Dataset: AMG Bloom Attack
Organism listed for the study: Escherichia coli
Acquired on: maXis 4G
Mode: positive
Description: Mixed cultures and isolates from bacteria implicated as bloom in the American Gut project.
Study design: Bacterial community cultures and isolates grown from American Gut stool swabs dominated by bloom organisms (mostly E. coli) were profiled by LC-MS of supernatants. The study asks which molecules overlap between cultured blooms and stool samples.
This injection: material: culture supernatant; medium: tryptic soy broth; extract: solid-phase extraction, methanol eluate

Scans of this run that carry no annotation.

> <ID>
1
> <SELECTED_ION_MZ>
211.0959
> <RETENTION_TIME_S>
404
Product m/z | Relative
----- | -----
86.076 | 15
98.037 | 14
138.094 | 6
152.036 | 2
153.029 | 2
154.037 | 5
155.111 | 2
165.117 | 2
183.108 | 3
211.096 | 100

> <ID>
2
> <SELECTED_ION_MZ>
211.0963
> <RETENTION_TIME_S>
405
Product m/z | Relative
----- | -----
81.055 | 2
86.077 | 14
98.037 | 14
114.066 | 8
130.971 | 2
138.096 | 5
154.029 | 5
183.108 | 7
194.074 | 3
211.097 | 100

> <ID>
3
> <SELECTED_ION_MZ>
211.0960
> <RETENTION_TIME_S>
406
Product m/z | Relative
----- | -----
86.076 | 18
98.036 | 8
114.064 | 2
127.064 | 2
138.100 | 2
154.040 | 4
183.109 | 11
185.123 | 3
194.071 | 2
211.096 | 100

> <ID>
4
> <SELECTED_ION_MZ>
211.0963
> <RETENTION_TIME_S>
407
Product m/z | Relative
----- | -----
86.079 | 13
87.084 | 3
98.037 | 7
138.094 | 3
140.026 | 2
153.035 | 3
154.044 | 3
183.107 | 10
185.117 | 2
211.096 | 100

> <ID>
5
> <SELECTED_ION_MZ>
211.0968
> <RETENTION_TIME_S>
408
Product m/z | Relative
----- | -----
86.075 | 10
97.043 | 2
98.038 | 10
140.112 | 3
154.036 | 4
166.095 | 2
167.015 | 2
183.110 | 6
184.115 | 2
211.096 | 100

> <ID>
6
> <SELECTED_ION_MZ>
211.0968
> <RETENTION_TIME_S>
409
Product m/z | Relative
----- | -----
82.032 | 2
86.080 | 7
98.037 | 14
114.064 | 7
138.095 | 4
140.118 | 2
154.038 | 9
155.115 | 2
183.110 | 3
211.096 | 100

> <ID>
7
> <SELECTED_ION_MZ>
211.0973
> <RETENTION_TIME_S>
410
Product m/z | Relative
----- | -----
86.077 | 15
98.037 | 9
114.066 | 7
125.047 | 2
138.095 | 3
153.030 | 3
154.035 | 3
155.117 | 4
183.107 | 5
211.098 | 100

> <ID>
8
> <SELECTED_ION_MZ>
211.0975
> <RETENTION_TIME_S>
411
Product m/z | Relative
----- | -----
84.063 | 3
86.076 | 23
97.974 | 2
98.040 | 3
114.065 | 5
154.034 | 2
155.120 | 2
183.106 | 3
183.147 | 2
211.097 | 100

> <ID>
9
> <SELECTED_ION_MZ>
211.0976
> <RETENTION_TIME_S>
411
Product m/z | Relative
----- | -----
86.074 | 23
95.065 | 2
98.037 | 12
114.067 | 2
127.057 | 2
138.094 | 4
144.090 | 2
154.038 | 4
183.107 | 8
211.098 | 100

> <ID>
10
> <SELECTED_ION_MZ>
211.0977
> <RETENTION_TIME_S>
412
Product m/z | Relative
----- | -----
86.077 | 17
98.038 | 22
137.030 | 3
138.097 | 5
140.026 | 3
144.983 | 3
154.041 | 12
165.099 | 3
183.112 | 9
211.097 | 100

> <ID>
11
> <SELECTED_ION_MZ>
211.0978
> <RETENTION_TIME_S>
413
Product m/z | Relative
----- | -----
86.077 | 17
98.038 | 11
114.063 | 8
138.098 | 10
155.121 | 3
163.030 | 2
183.106 | 9
185.121 | 3
193.046 | 2
211.097 | 100

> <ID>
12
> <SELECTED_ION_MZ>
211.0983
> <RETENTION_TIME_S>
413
Product m/z | Relative
----- | -----
86.077 | 20
98.037 | 6
114.055 | 3
114.068 | 4
138.098 | 4
140.118 | 3
154.039 | 6
155.122 | 5
183.108 | 6
211.098 | 100

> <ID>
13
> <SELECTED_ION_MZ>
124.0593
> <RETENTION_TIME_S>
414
Product m/z | Relative
----- | -----
79.037 | 8
105.047 | 8
116.946 | 11
119.931 | 8
124.058 | 100

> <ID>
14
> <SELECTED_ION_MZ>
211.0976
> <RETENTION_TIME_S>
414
Product m/z | Relative
----- | -----
86.077 | 5
98.038 | 11
138.097 | 6
154.040 | 8
155.122 | 3
166.087 | 4
167.117 | 4
171.085 | 3
185.129 | 3
211.098 | 100

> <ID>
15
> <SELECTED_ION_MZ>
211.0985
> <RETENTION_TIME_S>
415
Product m/z | Relative
----- | -----
86.080 | 6
98.038 | 10
114.061 | 4
138.098 | 3
154.037 | 10
155.125 | 2
166.092 | 3
181.096 | 2
183.111 | 15
211.099 | 100

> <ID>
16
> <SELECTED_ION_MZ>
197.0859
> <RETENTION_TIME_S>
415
Product m/z | Relative
----- | -----
98.039 | 8
100.056 | 4
124.083 | 5
141.101 | 2
141.115 | 2
154.041 | 9
155.018 | 2
166.988 | 2
169.097 | 15
197.085 | 100

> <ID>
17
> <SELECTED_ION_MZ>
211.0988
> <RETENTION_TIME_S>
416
Product m/z | Relative
----- | -----
86.077 | 29
98.038 | 17
114.067 | 2
138.099 | 3
154.041 | 3
166.088 | 3
171.079 | 3
183.107 | 8
195.050 | 3
211.100 | 100

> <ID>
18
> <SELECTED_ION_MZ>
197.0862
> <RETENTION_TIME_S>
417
Product m/z | Relative
----- | -----
98.038 | 10
99.037 | 2
105.036 | 2
124.079 | 3
141.083 | 2
141.106 | 5
154.040 | 8
155.026 | 2
169.098 | 15
197.086 | 100

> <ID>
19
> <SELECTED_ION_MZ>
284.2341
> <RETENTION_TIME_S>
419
Product m/z | Relative
----- | -----
88.057 | 6
89.059 | 6
124.908 | 5
145.047 | 6
192.867 | 6
219.165 | 8
234.884 | 6
242.196 | 7
281.846 | 5
284.236 | 100

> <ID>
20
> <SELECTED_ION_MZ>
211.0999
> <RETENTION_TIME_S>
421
Product m/z | Relative
----- | -----
81.051 | 3
86.077 | 13
98.040 | 23
113.049 | 3
114.066 | 6
138.097 | 8
154.042 | 7
183.109 | 8
193.033 | 3
211.100 | 100

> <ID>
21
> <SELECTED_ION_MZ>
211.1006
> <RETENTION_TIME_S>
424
Product m/z | Relative
----- | -----
85.047 | 2
86.078 | 17
98.037 | 5
138.098 | 4
139.101 | 2
154.040 | 4
168.099 | 2
183.110 | 7
197.085 | 2
211.101 | 100

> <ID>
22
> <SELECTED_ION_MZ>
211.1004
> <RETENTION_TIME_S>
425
Product m/z | Relative
----- | -----
86.041 | 3
86.078 | 27
98.039 | 11
114.067 | 5
138.098 | 10
154.041 | 7
155.123 | 5
163.932 | 2
183.109 | 5
211.100 | 100

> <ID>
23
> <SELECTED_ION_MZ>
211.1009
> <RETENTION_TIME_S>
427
Product m/z | Relative
----- | -----
86.080 | 17
114.070 | 4
125.067 | 3
137.043 | 3
138.101 | 2
142.061 | 3
143.080 | 3
154.041 | 9
155.116 | 3
211.101 | 100

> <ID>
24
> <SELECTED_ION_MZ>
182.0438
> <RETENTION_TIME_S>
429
Product m/z | Relative
----- | -----
79.035 | 8
100.091 | 8
110.046 | 8
140.046 | 14
153.106 | 17
154.113 | 13
155.091 | 9
164.037 | 25
165.020 | 8
182.044 | 100

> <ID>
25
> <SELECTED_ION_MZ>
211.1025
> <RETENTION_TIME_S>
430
Product m/z | Relative
----- | -----
86.079 | 30
98.038 | 16
100.053 | 3
114.068 | 10
138.102 | 6
154.044 | 8
168.052 | 3
183.109 | 12
184.037 | 3
211.100 | 100

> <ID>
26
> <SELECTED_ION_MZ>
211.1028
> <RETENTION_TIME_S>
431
Product m/z | Relative
----- | -----
86.078 | 16
87.085 | 3
126.052 | 2
138.100 | 11
154.038 | 3
166.085 | 2
167.122 | 2
183.112 | 3
194.086 | 2
211.102 | 100

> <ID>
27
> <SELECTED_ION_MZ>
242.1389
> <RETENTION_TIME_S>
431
Product m/z | Relative
----- | -----
84.062 | 14
85.021 | 12
98.041 | 14
141.073 | 13
152.120 | 11
169.054 | 11
197.126 | 17
225.115 | 91
226.120 | 11
242.143 | 100

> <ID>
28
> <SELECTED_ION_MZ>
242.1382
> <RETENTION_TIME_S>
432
Product m/z | Relative
----- | -----
82.049 | 4
84.088 | 3
120.055 | 4
129.078 | 4
141.074 | 10
169.068 | 4
197.125 | 8
225.115 | 39
226.114 | 9
242.138 | 100

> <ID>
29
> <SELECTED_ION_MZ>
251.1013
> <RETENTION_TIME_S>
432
Product m/z | Relative
----- | -----
81.028 | 11
82.035 | 17
86.080 | 8
110.050 | 53
166.031 | 10
178.093 | 15
195.075 | 10
205.101 | 8
211.927 | 8
251.102 | 100

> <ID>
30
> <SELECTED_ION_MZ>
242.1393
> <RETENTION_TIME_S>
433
Product m/z | Relative
----- | -----
84.064 | 15
86.078 | 21
113.007 | 14
141.073 | 35
152.113 | 13
197.121 | 15
198.119 | 14
225.082 | 18
225.117 | 94
242.142 | 100

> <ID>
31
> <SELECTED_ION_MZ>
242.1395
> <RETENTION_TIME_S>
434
Product m/z | Relative
----- | -----
84.067 | 11
86.073 | 12
113.011 | 9
113.084 | 14
141.077 | 13
197.130 | 10
225.083 | 10
225.116 | 51
226.118 | 9
242.139 | 100

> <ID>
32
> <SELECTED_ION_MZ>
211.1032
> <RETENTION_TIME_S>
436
Product m/z | Relative
----- | -----
86.079 | 18
87.081 | 6
98.004 | 3
98.040 | 13
138.101 | 3
154.045 | 3
183.112 | 7
184.113 | 3
192.053 | 3
211.104 | 100

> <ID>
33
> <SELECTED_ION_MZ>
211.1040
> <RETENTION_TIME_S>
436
Product m/z | Relative
----- | -----
86.079 | 12
87.085 | 2
98.040 | 8
99.047 | 2
138.102 | 3
154.043 | 3
155.138 | 2
183.114 | 6
192.103 | 2
211.103 | 100

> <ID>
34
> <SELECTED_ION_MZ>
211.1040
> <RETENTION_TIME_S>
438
Product m/z | Relative
----- | -----
86.078 | 14
98.042 | 4
123.059 | 3
127.062 | 3
138.101 | 3
154.044 | 7
165.075 | 3
183.115 | 6
185.131 | 2
211.104 | 100

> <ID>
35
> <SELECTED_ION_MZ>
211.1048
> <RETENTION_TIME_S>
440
Product m/z | Relative
----- | -----
86.081 | 11
98.041 | 10
138.099 | 6
148.104 | 3
153.043 | 3
154.044 | 7
183.105 | 5
183.120 | 5
195.078 | 4
211.104 | 100

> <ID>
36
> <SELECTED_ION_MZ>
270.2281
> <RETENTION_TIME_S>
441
Product m/z | Relative
----- | -----
84.065 | 6
118.940 | 4
128.080 | 6
167.073 | 6
211.108 | 5
225.171 | 6
225.197 | 6
249.066 | 4
255.102 | 5
270.229 | 100

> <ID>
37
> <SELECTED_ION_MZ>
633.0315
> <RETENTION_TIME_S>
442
Product m/z | Relative
----- | -----
225.005 | 6
225.998 | 7
226.999 | 6
299.009 | 11
355.008 | 10
356.003 | 7
356.998 | 10
372.028 | 10
374.033 | 7
633.034 | 100

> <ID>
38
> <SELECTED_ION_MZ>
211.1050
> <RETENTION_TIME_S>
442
Product m/z | Relative
----- | -----
86.079 | 20
98.042 | 10
114.073 | 5
126.053 | 3
138.102 | 4
154.043 | 4
155.127 | 4
184.116 | 3
185.134 | 3
211.105 | 100

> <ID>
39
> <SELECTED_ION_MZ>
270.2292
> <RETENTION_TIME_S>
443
Product m/z | Relative
----- | -----
84.064 | 12
85.082 | 10
86.094 | 10
95.048 | 11
125.041 | 12
148.936 | 8
181.059 | 10
183.126 | 14
241.750 | 12
270.227 | 100

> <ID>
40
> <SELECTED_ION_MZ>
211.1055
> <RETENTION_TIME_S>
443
Product m/z | Relative
----- | -----
83.042 | 3
84.062 | 4
86.080 | 18
94.989 | 3
98.041 | 9
114.070 | 5
154.040 | 4
183.113 | 7
194.091 | 3
211.105 | 100

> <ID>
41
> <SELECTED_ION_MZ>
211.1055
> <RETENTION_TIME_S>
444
Product m/z | Relative
----- | -----
82.038 | 3
86.080 | 21
127.009 | 2
155.052 | 2
155.127 | 5
168.045 | 3
171.072 | 2
183.114 | 14
209.091 | 2
211.106 | 100

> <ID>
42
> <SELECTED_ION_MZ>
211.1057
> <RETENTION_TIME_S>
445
Product m/z | Relative
----- | -----
86.079 | 16
98.042 | 6
114.070 | 4
138.103 | 3
154.047 | 6
155.049 | 2
155.128 | 3
183.116 | 6
185.128 | 3
211.106 | 100

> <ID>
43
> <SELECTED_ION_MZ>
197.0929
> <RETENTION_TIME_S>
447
Product m/z | Relative
----- | -----
98.044 | 4
100.057 | 4
109.046 | 2
112.010 | 3
123.056 | 3
154.043 | 11
156.023 | 3
169.092 | 2
169.105 | 4
197.092 | 100

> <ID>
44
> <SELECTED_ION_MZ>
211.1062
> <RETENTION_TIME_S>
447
Product m/z | Relative
----- | -----
86.081 | 24
98.041 | 10
99.045 | 3
114.069 | 4
125.055 | 3
138.102 | 5
155.126 | 8
165.111 | 3
183.117 | 11
211.105 | 100

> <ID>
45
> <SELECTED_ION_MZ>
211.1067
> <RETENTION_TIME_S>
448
Product m/z | Relative
----- | -----
84.020 | 3
86.082 | 13
98.042 | 13
114.073 | 7
138.104 | 5
156.135 | 3
166.093 | 4
183.119 | 3
183.137 | 5
211.107 | 100

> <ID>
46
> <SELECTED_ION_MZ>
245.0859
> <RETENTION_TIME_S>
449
Product m/z | Relative
----- | -----
98.026 | 14
104.035 | 10
120.057 | 31
121.060 | 10
129.048 | 8
134.020 | 13
154.044 | 10
181.065 | 23
217.095 | 9
245.087 | 100

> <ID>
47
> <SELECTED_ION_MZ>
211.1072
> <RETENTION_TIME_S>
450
Product m/z | Relative
----- | -----
86.080 | 31
98.042 | 5
114.075 | 5
138.106 | 2
154.045 | 7
166.095 | 6
183.124 | 5
185.146 | 3
194.063 | 2
211.107 | 100

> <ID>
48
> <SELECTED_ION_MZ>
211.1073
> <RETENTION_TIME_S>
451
Product m/z | Relative
----- | -----
86.080 | 24
98.043 | 5
114.071 | 5
138.103 | 2
154.048 | 2
155.053 | 2
167.054 | 2
183.114 | 5
184.125 | 3
211.108 | 100

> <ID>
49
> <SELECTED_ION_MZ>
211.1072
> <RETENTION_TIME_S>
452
Product m/z | Relative
----- | -----
86.080 | 28
87.085 | 3
98.041 | 6
138.088 | 4
153.034 | 4
155.128 | 5
165.103 | 3
183.119 | 11
184.058 | 4
211.107 | 100

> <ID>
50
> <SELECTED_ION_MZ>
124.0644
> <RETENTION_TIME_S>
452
Product m/z | Relative
----- | -----
83.045 | 17
106.050 | 8
124.064 | 100

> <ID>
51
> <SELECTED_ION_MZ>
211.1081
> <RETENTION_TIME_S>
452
Product m/z | Relative
----- | -----
86.080 | 29
98.044 | 8
114.071 | 3
138.103 | 5
154.058 | 4
155.054 | 6
167.030 | 3
168.048 | 3
183.115 | 14
211.108 | 100

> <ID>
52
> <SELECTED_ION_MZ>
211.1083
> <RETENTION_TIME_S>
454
Product m/z | Relative
----- | -----
86.080 | 25
98.037 | 8
114.073 | 2
138.061 | 2
138.104 | 4
154.045 | 5
166.092 | 5
168.102 | 2
183.123 | 7
211.109 | 100

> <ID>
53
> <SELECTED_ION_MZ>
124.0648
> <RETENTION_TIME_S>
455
Product m/z | Relative
----- | -----
78.021 | 6
84.047 | 7
106.053 | 30
124.066 | 100

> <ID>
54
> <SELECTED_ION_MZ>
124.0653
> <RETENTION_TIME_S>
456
Product m/z | Relative
----- | -----
83.043 | 10
84.945 | 12
116.951 | 7
124.065 | 100

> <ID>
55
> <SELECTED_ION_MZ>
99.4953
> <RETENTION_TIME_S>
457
Product m/z | Relative
----- | -----
87.988 | 7
92.932 | 7
96.991 | 100

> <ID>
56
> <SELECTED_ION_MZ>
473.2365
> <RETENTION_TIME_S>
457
Product m/z | Relative
----- | -----
173.008 | 12
249.024 | 48
262.947 | 9
305.078 | 48
306.084 | 9
361.133 | 72
362.129 | 14
417.188 | 100
418.194 | 14
473.241 | 48

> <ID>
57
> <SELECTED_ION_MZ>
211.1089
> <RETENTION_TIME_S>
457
Product m/z | Relative
----- | -----
86.079 | 11
98.043 | 12
114.070 | 2
138.107 | 15
146.032 | 3
154.048 | 4
155.129 | 3
156.131 | 3
195.097 | 4
211.109 | 100

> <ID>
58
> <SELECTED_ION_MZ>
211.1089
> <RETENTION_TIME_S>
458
Product m/z | Relative
----- | -----
80.933 | 2
86.083 | 26
98.043 | 5
114.071 | 4
115.024 | 3
115.079 | 4
124.076 | 4
154.048 | 4
183.120 | 7
211.109 | 100

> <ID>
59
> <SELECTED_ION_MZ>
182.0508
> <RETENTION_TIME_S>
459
Product m/z | Relative
----- | -----
108.072 | 10
138.035 | 14
139.091 | 9
140.044 | 9
153.110 | 30
155.090 | 15
161.943 | 9
164.046 | 47
164.080 | 11
182.050 | 100

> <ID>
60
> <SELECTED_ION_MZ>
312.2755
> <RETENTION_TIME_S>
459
Product m/z | Relative
----- | -----
119.954 | 6
143.936 | 3
156.050 | 5
160.050 | 7
162.881 | 6
270.101 | 8
310.260 | 10
312.277 | 100

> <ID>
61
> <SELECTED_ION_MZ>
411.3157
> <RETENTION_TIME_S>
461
Product m/z | Relative
----- | -----
81.055 | 6
84.067 | 7
94.064 | 7
109.083 | 100
110.084 | 20
195.081 | 11
267.218 | 8
313.006 | 7
343.890 | 6
378.973 | 7

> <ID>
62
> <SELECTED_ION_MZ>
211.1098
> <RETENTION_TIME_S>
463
Product m/z | Relative
----- | -----
85.943 | 2
86.081 | 22
98.044 | 6
112.014 | 2
138.104 | 2
154.045 | 4
156.055 | 3
181.066 | 3
183.119 | 12
211.110 | 100

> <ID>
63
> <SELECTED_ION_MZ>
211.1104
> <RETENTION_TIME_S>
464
Product m/z | Relative
----- | -----
86.082 | 21
98.043 | 6
135.092 | 3
138.106 | 3
154.049 | 10
156.133 | 3
169.072 | 3
183.121 | 10
184.131 | 4
211.111 | 100

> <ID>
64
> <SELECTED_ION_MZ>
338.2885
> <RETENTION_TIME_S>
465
Product m/z | Relative
----- | -----
83.072 | 14
97.084 | 18
111.100 | 19
114.073 | 14
125.110 | 10
153.102 | 14
226.179 | 12
303.260 | 16
321.265 | 37
338.288 | 100

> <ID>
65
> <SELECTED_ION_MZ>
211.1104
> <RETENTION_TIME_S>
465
Product m/z | Relative
----- | -----
86.081 | 14
98.043 | 5
114.075 | 6
138.100 | 4
148.092 | 2
155.127 | 2
166.099 | 5
183.120 | 5
192.114 | 3
211.111 | 100

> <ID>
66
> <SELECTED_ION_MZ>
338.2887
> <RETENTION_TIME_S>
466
Product m/z | Relative
----- | -----
83.071 | 14
95.070 | 8
97.085 | 17
111.099 | 8
114.075 | 11
135.095 | 20
142.098 | 10
303.257 | 9
321.264 | 21
338.288 | 100

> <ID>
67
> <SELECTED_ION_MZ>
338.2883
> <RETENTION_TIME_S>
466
Product m/z | Relative
----- | -----
85.086 | 9
95.068 | 9
97.086 | 12
109.081 | 8
111.099 | 7
114.071 | 5
198.154 | 5
303.259 | 15
321.266 | 28
338.289 | 100

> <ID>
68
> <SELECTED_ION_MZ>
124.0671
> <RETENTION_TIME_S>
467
Product m/z | Relative
----- | -----
80.039 | 4
83.051 | 8
96.064 | 3
106.055 | 4
124.067 | 100

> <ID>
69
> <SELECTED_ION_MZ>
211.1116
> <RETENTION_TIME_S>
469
Product m/z | Relative
----- | -----
86.083 | 12
114.072 | 6
134.087 | 2
140.122 | 3
151.036 | 2
154.048 | 2
166.069 | 3
183.118 | 4
185.122 | 2
211.111 | 100

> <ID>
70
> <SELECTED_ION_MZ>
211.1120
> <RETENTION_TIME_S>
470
Product m/z | Relative
----- | -----
84.029 | 2
86.083 | 12
98.043 | 21
136.088 | 2
139.098 | 2
154.047 | 4
155.128 | 2
183.119 | 12
184.126 | 2
211.112 | 100

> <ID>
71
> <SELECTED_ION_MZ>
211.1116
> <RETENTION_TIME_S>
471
Product m/z | Relative
----- | -----
86.082 | 17
98.045 | 8
114.074 | 7
138.107 | 9
152.052 | 3
154.050 | 8
155.124 | 4
166.092 | 3
183.126 | 19
211.111 | 100

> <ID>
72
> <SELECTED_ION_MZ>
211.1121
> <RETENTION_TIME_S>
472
Product m/z | Relative
----- | -----
86.082 | 27
97.089 | 3
98.043 | 6
137.053 | 3
138.108 | 7
140.119 | 3
158.032 | 3
183.120 | 6
195.060 | 4
211.112 | 100

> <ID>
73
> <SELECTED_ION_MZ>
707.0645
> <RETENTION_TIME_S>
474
Product m/z | Relative
----- | -----
223.033 | 6
225.010 | 12
227.003 | 6
299.016 | 6
300.013 | 5
301.025 | 7
356.031 | 6
357.016 | 7
372.051 | 7
707.064 | 100

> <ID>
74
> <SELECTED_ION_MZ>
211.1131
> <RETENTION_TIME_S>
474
Product m/z | Relative
----- | -----
86.082 | 21
96.063 | 3
98.032 | 3
138.106 | 6
154.048 | 6
155.052 | 3
166.099 | 3
169.056 | 3
196.099 | 3
211.114 | 100

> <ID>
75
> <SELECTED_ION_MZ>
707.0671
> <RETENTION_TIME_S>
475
Product m/z | Relative
----- | -----
223.031 | 7
297.038 | 5
299.023 | 6
355.025 | 6
357.016 | 6
371.046 | 9
373.045 | 9
431.024 | 6
447.059 | 6
707.066 | 100

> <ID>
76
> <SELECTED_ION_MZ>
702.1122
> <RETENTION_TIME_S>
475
Product m/z | Relative
----- | -----
223.030 | 58
225.008 | 58
284.967 | 37
299.019 | 48
355.018 | 56
358.980 | 27
371.048 | 100
429.025 | 54
445.056 | 42
447.053 | 27

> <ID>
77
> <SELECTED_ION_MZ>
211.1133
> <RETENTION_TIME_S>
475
Product m/z | Relative
----- | -----
86.082 | 21
87.084 | 3
98.045 | 8
114.076 | 11
138.103 | 4
156.050 | 3
165.105 | 3
167.108 | 3
183.125 | 13
211.113 | 100

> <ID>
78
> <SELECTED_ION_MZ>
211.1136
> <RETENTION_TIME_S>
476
Product m/z | Relative
----- | -----
86.082 | 12
98.045 | 13
135.093 | 3
140.125 | 6
154.048 | 11
168.114 | 2
171.087 | 3
183.121 | 10
193.071 | 3
211.112 | 100

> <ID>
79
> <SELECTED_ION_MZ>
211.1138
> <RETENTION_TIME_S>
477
Product m/z | Relative
----- | -----
86.083 | 14
98.047 | 7
114.075 | 3
125.023 | 2
138.107 | 5
154.048 | 4
155.125 | 2
168.118 | 2
183.114 | 3
211.115 | 100

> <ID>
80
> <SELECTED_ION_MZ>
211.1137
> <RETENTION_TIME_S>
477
Product m/z | Relative
----- | -----
86.083 | 15
98.049 | 5
99.047 | 4
114.072 | 7
137.057 | 4
138.107 | 17
154.047 | 19
183.121 | 8
194.091 | 4
211.113 | 100

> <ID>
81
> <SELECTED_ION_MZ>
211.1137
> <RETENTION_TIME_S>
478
Product m/z | Relative
----- | -----
84.031 | 3
86.083 | 11
98.044 | 11
114.073 | 6
126.110 | 3
138.113 | 6
154.053 | 8
182.866 | 3
183.125 | 7
211.114 | 100

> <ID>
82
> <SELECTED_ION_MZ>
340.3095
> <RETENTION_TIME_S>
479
Product m/z | Relative
----- | -----
88.062 | 11
102.076 | 1
125.115 | 1
129.084 | 1
227.188 | 2
298.273 | 1
303.264 | 2
338.286 | 2
338.316 | 2
340.310 | 100

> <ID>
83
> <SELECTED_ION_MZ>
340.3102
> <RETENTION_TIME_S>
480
Product m/z | Relative
----- | -----
86.082 | 2
88.062 | 13
93.029 | 2
95.051 | 2
131.029 | 2
170.140 | 2
231.972 | 2
263.205 | 2
338.291 | 4
340.310 | 100

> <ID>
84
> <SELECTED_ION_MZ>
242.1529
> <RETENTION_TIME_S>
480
Product m/z | Relative
----- | -----
85.030 | 15
99.040 | 13
110.051 | 11
141.081 | 36
153.124 | 10
159.044 | 11
169.077 | 17
225.124 | 100
226.152 | 10
242.152 | 98

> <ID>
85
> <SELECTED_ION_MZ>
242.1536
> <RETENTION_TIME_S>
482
Product m/z | Relative
----- | -----
84.069 | 29
86.082 | 12
141.076 | 16
142.081 | 17
152.125 | 28
153.035 | 13
197.140 | 24
225.129 | 57
226.125 | 19
242.155 | 100

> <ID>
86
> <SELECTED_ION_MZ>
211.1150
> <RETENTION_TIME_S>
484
Product m/z | Relative
----- | -----
82.052 | 3
86.084 | 22
98.047 | 15
135.088 | 3
138.108 | 15
154.052 | 4
155.134 | 8
167.135 | 4
183.123 | 5
211.114 | 100

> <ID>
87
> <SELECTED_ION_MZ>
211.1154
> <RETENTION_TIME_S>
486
Product m/z | Relative
----- | -----
86.082 | 24
95.068 | 2
98.046 | 10
114.076 | 4
124.061 | 3
153.048 | 3
154.053 | 8
170.082 | 3
183.121 | 9
211.117 | 100

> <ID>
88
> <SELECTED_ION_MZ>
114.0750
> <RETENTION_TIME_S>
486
Product m/z | Relative
----- | -----
83.047 | 8
99.993 | 12
108.995 | 11
114.076 | 100

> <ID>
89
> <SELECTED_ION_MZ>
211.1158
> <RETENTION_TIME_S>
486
Product m/z | Relative
----- | -----
86.083 | 13
98.043 | 10
99.044 | 3
153.048 | 3
154.051 | 4
173.065 | 3
183.119 | 11
185.042 | 4
194.093 | 5
211.114 | 100

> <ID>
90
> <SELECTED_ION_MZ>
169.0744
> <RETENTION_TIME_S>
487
Product m/z | Relative
----- | -----
85.066 | 16
122.043 | 6
123.068 | 7
125.067 | 7
133.912 | 6
144.962 | 8
153.082 | 8
169.075 | 100

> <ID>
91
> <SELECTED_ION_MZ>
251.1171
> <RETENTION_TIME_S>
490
Product m/z | Relative
----- | -----
82.039 | 6
95.049 | 6
110.056 | 21
137.117 | 5
138.052 | 10
156.044 | 4
166.037 | 6
190.038 | 7
235.079 | 5
251.117 | 100

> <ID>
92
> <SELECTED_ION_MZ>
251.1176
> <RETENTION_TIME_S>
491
Product m/z | Relative
----- | -----
80.937 | 9
95.050 | 10
110.055 | 41
137.090 | 8
166.038 | 10
178.110 | 11
184.857 | 10
195.032 | 14
195.968 | 12
251.118 | 100

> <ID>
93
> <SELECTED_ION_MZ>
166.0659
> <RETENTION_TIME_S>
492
Product m/z | Relative
----- | -----
92.025 | 11
120.064 | 100
124.068 | 24
125.067 | 13
137.066 | 13
137.089 | 9
140.064 | 9
147.069 | 14

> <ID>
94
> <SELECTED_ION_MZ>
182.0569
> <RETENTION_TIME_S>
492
Product m/z | Relative
----- | -----
77.022 | 10
134.037 | 9
138.047 | 7
140.052 | 21
153.116 | 21
155.089 | 9
155.105 | 7
156.104 | 7
164.051 | 18
182.057 | 100

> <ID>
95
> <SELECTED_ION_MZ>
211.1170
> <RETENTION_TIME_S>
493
Product m/z | Relative
----- | -----
84.034 | 3
86.085 | 16
86.117 | 4
98.048 | 6
114.076 | 6
138.106 | 4
154.053 | 4
160.027 | 3
183.126 | 5
211.117 | 100

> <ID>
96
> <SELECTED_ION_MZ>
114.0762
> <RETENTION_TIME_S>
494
Product m/z | Relative
----- | -----
96.067 | 13
98.056 | 12
102.930 | 10
105.026 | 7
107.990 | 13
114.077 | 100

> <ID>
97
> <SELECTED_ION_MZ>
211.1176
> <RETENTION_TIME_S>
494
Product m/z | Relative
----- | -----
86.083 | 20
98.048 | 8
98.108 | 4
111.098 | 3
114.077 | 13
138.108 | 9
154.052 | 13
183.122 | 8
184.126 | 3
211.119 | 100

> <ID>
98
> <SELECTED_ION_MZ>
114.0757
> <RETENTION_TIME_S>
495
Product m/z | Relative
----- | -----
74.929 | 5
89.989 | 13
90.931 | 5
96.066 | 5
98.990 | 5
99.992 | 7
108.999 | 13
114.075 | 100

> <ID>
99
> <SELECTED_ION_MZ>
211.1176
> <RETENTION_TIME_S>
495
Product m/z | Relative
----- | -----
86.083 | 13
87.087 | 5
98.048 | 6
114.075 | 4
127.069 | 4
138.109 | 14
168.116 | 4
183.126 | 11
185.135 | 4
211.118 | 100

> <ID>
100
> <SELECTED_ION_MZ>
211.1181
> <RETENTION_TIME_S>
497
Product m/z | Relative
----- | -----
86.085 | 10
98.047 | 11
138.109 | 11
140.123 | 4
154.020 | 2
154.057 | 4
168.052 | 3
183.128 | 3
194.091 | 2
211.119 | 100

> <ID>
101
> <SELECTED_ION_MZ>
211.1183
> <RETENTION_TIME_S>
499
Product m/z | Relative
----- | -----
86.085 | 19
98.047 | 10
114.077 | 8
138.106 | 6
153.048 | 3
154.057 | 5
155.133 | 3
182.086 | 3
183.126 | 4
211.118 | 100

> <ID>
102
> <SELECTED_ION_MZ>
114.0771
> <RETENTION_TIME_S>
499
Product m/z | Relative
----- | -----
74.926 | 13
102.930 | 6
111.000 | 3
114.077 | 100

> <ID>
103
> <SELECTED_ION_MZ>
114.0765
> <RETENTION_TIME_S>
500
Product m/z | Relative
----- | -----
74.927 | 8
77.901 | 9
98.989 | 7
108.000 | 9
111.997 | 11
114.076 | 100

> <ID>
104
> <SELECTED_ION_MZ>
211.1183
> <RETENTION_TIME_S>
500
Product m/z | Relative
----- | -----
86.084 | 17
87.088 | 3
98.046 | 11
121.082 | 4
138.112 | 4
154.055 | 11
156.056 | 3
157.046 | 4
183.129 | 14
211.119 | 100

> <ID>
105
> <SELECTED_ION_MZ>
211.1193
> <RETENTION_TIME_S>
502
Product m/z | Relative
----- | -----
86.085 | 11
98.048 | 8
112.014 | 2
127.072 | 2
138.109 | 4
152.049 | 2
154.051 | 6
155.134 | 4
183.127 | 9
211.119 | 100

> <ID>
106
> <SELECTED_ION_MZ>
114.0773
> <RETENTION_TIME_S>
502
Product m/z | Relative
----- | -----
79.043 | 11
107.998 | 12
112.001 | 14
114.078 | 100

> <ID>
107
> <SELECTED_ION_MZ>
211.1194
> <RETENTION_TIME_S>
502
Product m/z | Relative
----- | -----
85.076 | 3
86.086 | 18
98.045 | 3
112.007 | 3
114.079 | 4
123.064 | 3
154.055 | 7
183.129 | 6
195.069 | 4
211.118 | 100

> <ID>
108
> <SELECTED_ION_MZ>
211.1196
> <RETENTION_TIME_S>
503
Product m/z | Relative
----- | -----
86.084 | 14
98.048 | 14
114.076 | 7
138.111 | 3
154.057 | 10
154.102 | 2
168.121 | 2
183.132 | 8
209.103 | 2
211.121 | 100

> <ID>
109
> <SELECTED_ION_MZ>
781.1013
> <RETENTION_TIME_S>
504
Product m/z | Relative
----- | -----
225.017 | 9
299.031 | 8
301.025 | 8
355.030 | 8
356.031 | 7
371.059 | 18
372.060 | 12
373.059 | 13
446.067 | 7
781.100 | 100

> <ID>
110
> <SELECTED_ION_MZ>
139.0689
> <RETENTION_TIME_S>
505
Product m/z | Relative
----- | -----
80.937 | 7
109.060 | 23
116.956 | 8
120.028 | 6
121.063 | 14
139.069 | 100

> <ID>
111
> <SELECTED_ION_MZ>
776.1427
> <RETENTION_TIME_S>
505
Product m/z | Relative
----- | -----
223.037 | 52
225.016 | 79
284.978 | 79
299.026 | 58
300.028 | 36
301.029 | 38
355.030 | 62
371.063 | 100
372.057 | 74
445.072 | 58

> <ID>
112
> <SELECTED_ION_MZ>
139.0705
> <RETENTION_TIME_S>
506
Product m/z | Relative
----- | -----
79.011 | 6
98.048 | 9
106.919 | 7
121.065 | 18
139.070 | 100

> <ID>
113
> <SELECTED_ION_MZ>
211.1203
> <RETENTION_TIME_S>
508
Product m/z | Relative
----- | -----
83.074 | 3
86.086 | 15
87.088 | 3
98.049 | 5
114.077 | 4
154.051 | 5
168.148 | 4
183.130 | 3
200.250 | 3
211.120 | 100

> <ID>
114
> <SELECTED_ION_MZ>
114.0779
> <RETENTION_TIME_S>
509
Product m/z | Relative
----- | -----
107.948 | 3
108.958 | 6
114.078 | 100

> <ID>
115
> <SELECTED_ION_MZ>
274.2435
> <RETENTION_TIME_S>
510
Product m/z | Relative
----- | -----
80.936 | 9
82.940 | 8
107.035 | 10
123.101 | 8
159.067 | 7
196.094 | 8
229.112 | 12
230.229 | 15
255.207 | 10
274.243 | 100

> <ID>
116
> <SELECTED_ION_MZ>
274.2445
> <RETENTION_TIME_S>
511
Product m/z | Relative
----- | -----
88.064 | 8
102.081 | 8
128.005 | 8
145.068 | 8
162.890 | 11
171.088 | 7
199.057 | 11
219.092 | 8
232.118 | 8
274.248 | 100

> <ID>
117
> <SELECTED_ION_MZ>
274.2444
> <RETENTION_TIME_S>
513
Product m/z | Relative
----- | -----
79.046 | 8
89.046 | 7
91.048 | 16
116.054 | 7
124.074 | 8
133.914 | 7
146.056 | 7
217.041 | 13
220.084 | 7
274.247 | 100

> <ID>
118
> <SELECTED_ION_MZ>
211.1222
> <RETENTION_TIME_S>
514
Product m/z | Relative
----- | -----
86.086 | 8
98.050 | 9
114.076 | 4
116.086 | 2
127.043 | 2
138.106 | 2
154.057 | 3
183.128 | 15
209.106 | 2
211.122 | 100
